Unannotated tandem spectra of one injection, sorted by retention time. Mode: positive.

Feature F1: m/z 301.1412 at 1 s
M/Z, Rel. Int. %
301.1415, 100
236.9861, 1
149.9082, 1
147.9025, 1
106.0656, 7
102.0920, 4
91.9311, 2

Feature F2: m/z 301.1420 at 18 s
M/Z, Rel. Int. %
301.1418, 100
282.1333, 1
222.9980, 1
124.0621, 1
106.0657, 7
102.0920, 2
91.9287, 1
89.8641, 1

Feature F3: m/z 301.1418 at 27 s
M/Z, Rel. Int. %
301.1418, 100
236.9865, 2
106.0654, 7
102.0918, 2
94.9367, 1
91.9334, 5
65.9067, 1

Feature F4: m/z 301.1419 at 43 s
M/Z, Rel. Int. %
301.1417, 100
254.9260, 1
236.9869, 2
106.0656, 7
102.0919, 5
91.9317, 2
52.9063, 1

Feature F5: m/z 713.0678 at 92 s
M/Z, Rel. Int. %
670.0084, 6
669.0046, 29
625.0119, 6
607.0060, 7
551.3817, 5
535.0163, 5
393.0498, 8
391.0528, 6
362.3857, 5
342.0432, 6
340.0469, 45
338.0883, 7
338.0512, 55
336.0545, 10
324.0020, 8
288.3377, 5
287.0446, 50
285.0474, 88
283.7049, 4
283.0504, 35
264.9889, 9
232.0454, 6
181.0380, 20
179.0408, 99
177.0437, 100
165.8495, 5
91.9331, 7
91.9281, 5
88.0642, 18
71.0379, 18

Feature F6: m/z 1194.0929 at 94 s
M/Z, Rel. Int. %
866.6248, 5
823.0578, 9
821.0645, 29
819.0702, 37
817.0728, 7
804.4698, 6
717.0672, 11
715.0641, 47
714.0629, 10
713.0667, 99
712.0671, 8
711.0704, 74
709.0811, 11
448.0493, 16
446.0554, 33
444.0590, 23
395.0475, 7
393.0519, 44
391.0536, 29
342.0439, 21
340.0480, 62
338.0503, 100
336.0536, 37
287.0440, 53
285.0472, 95
283.0516, 57
230.0481, 6
181.0382, 17
179.0407, 59
177.0435, 59
91.9315, 18

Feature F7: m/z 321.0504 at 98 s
M/Z, Rel. Int. %
321.0502, 38
279.0397, 5
261.0288, 10
229.0027, 10
215.0678, 5
201.0525, 6
196.0453, 4
195.0419, 100
183.0420, 16
165.0313, 24
127.0158, 22
117.0103, 5
113.0003, 20
97.0055, 8
83.0499, 51
82.9900, 6
71.0499, 9
59.0613, 11

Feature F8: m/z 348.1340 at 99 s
M/Z, Rel. Int. %
88.1127, 100
60.0565, 5
59.0612, 37

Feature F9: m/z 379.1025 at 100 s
M/Z, Rel. Int. %
88.1128, 57
60.0565, 17
59.0613, 100

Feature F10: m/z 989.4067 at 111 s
M/Z, Rel. Int. %
691.2648, 44
636.2378, 13
635.2375, 67
513.1309, 28
453.1068, 15
449.1126, 4
425.1102, 22
397.1171, 13
383.1036, 18
373.1171, 33
356.1114, 12
355.1069, 100
337.0951, 39
313.0933, 4
295.0848, 8
293.0714, 6
251.0588, 27
221.0340, 6
185.0123, 5
173.0123, 6
161.0123, 13
143.0020, 30
131.0024, 5
124.9912, 5
98.9761, 20
91.9312, 14

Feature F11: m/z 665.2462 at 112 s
M/Z, Rel. Int. %
660.5903, 8
529.2105, 8
505.4926, 8
443.1455, 15
430.0871, 7
325.1189, 11
321.1316, 16
317.1138, 10
315.1341, 34
315.0996, 13
299.1403, 12
271.1436, 9
271.1086, 13
233.0909, 11
229.0964, 15
215.0803, 8
199.0882, 6
197.0740, 8
190.0875, 10
188.0714, 12
187.0863, 13
172.0761, 13
162.9441, 7
162.0547, 7
91.9313, 45
59.0613, 100

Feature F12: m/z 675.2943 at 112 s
M/Z, Rel. Int. %
339.1304, 5
322.1333, 12
321.1310, 100
299.1386, 4
157.0342, 6
91.9327, 12
59.0613, 47

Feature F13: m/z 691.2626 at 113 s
M/Z, Rel. Int. %
558.7069, 10
497.3385, 7
477.1094, 10
453.1076, 8
425.1132, 13
397.1176, 15
387.1263, 8
383.1018, 8
373.1175, 12
355.1074, 86
337.0949, 37
299.1400, 6
246.8667, 7
246.0221, 7
184.0734, 7
176.0452, 8
143.0017, 10
98.9761, 15
91.9346, 9
91.9296, 17
59.0613, 100
52.9961, 5

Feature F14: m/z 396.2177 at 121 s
M/Z, Rel. Int. %
119.0860, 17
88.1128, 100
59.0613, 24

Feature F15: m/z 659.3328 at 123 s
M/Z, Rel. Int. %
245.1288, 21
141.0661, 100
113.0350, 39
105.0704, 13
95.0246, 10

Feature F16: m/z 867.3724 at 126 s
M/Z, Rel. Int. %
454.1716, 11
453.1680, 100
437.1941, 14

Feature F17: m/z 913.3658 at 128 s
M/Z, Rel. Int. %
500.1695, 16
499.1650, 100
471.1712, 15
453.1592, 9
277.0758, 8
251.0595, 9
185.0130, 13
161.0126, 12
143.0020, 20
124.9914, 9
98.9760, 17

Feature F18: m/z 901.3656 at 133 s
M/Z, Rel. Int. %
488.1660, 10
487.1630, 100
437.1947, 12

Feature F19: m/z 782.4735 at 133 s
M/Z, Rel. Int. %
319.3048, 11
318.3007, 100
256.2636, 29
102.0920, 4
88.0765, 7

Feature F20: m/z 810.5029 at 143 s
M/Z, Rel. Int. %
548.4586, 4
319.3070, 8
318.3003, 100
259.2816, 4
256.2643, 24
184.0739, 27
151.1952, 4
104.1084, 4
91.9301, 6

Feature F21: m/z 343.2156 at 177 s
M/Z, Rel. Int. %
302.1447, 14
301.1410, 29
163.0755, 5
105.0339, 4
59.0612, 100

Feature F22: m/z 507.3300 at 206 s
M/Z, Rel. Int. %
507.3295, 100
421.2186, 3
373.2047, 2
263.1713, 2
259.1116, 2
184.0734, 7
156.1915, 2
155.0680, 1
134.0319, 2
111.0427, 2
93.0698, 1
91.9312, 10
91.0165, 1
59.0613, 19

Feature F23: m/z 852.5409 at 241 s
M/Z, Rel. Int. %
670.3134, 7
606.1557, 6
518.3238, 58
474.3523, 7
459.2492, 34
424.7393, 7
389.0520, 7
184.0735, 11
146.9819, 9
112.9425, 6
104.1077, 100
91.9310, 9
66.9460, 5

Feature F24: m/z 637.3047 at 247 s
M/Z, Rel. Int. %
637.3069, 100
582.2471, 19
581.2442, 99
526.1870, 5
525.1811, 60
518.3220, 9
469.1166, 24
459.2497, 9
393.0869, 45
337.0239, 98
295.1106, 4
239.0471, 16
227.0466, 9
184.0733, 12
175.0158, 5
163.0155, 4
151.0155, 10
147.1171, 40
141.0700, 9
104.1077, 26
91.9298, 7
91.0548, 5
86.0972, 11
83.0499, 57
57.0708, 28

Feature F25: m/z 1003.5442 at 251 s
M/Z, Rel. Int. %
660.2905, 20
659.2872, 100
367.2462, 23
184.0732, 5
104.1077, 12

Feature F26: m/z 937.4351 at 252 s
M/Z, Rel. Int. %
838.6765, 5
660.2968, 23
659.2869, 100
302.1464, 5
301.1416, 74
168.8132, 4
167.8091, 4
123.8352, 4
104.1078, 17
91.9341, 17
91.9281, 13
86.1032, 4
86.0976, 4

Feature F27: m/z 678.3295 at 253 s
M/Z, Rel. Int. %
638.3094, 19
637.3057, 100
582.2465, 18
581.2434, 95
526.1841, 10
525.1807, 64
469.1183, 19
393.0865, 40
338.0269, 4
337.0238, 80
239.0466, 13
227.0466, 5
175.0156, 6
163.0157, 4
151.0154, 4
147.1169, 35
141.0699, 5
91.0548, 5
83.0499, 35
57.0708, 24

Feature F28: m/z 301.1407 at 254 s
M/Z, Rel. Int. %
301.1423, 100
271.2478, 7
270.2444, 7
255.1143, 5
106.0657, 27
102.0917, 6
93.0580, 4
91.9307, 36

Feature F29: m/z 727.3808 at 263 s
M/Z, Rel. Int. %
727.3843, 16
88.1127, 19
59.0612, 100

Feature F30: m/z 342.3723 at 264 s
M/Z, Rel. Int. %
342.3731, 90
302.1445, 22
301.1412, 100
286.3108, 46
268.2989, 9
163.0752, 15
105.0339, 14
91.9299, 11
57.0708, 4

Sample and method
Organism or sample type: Homo sapiens
Mass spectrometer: Q-Exactive
Preparation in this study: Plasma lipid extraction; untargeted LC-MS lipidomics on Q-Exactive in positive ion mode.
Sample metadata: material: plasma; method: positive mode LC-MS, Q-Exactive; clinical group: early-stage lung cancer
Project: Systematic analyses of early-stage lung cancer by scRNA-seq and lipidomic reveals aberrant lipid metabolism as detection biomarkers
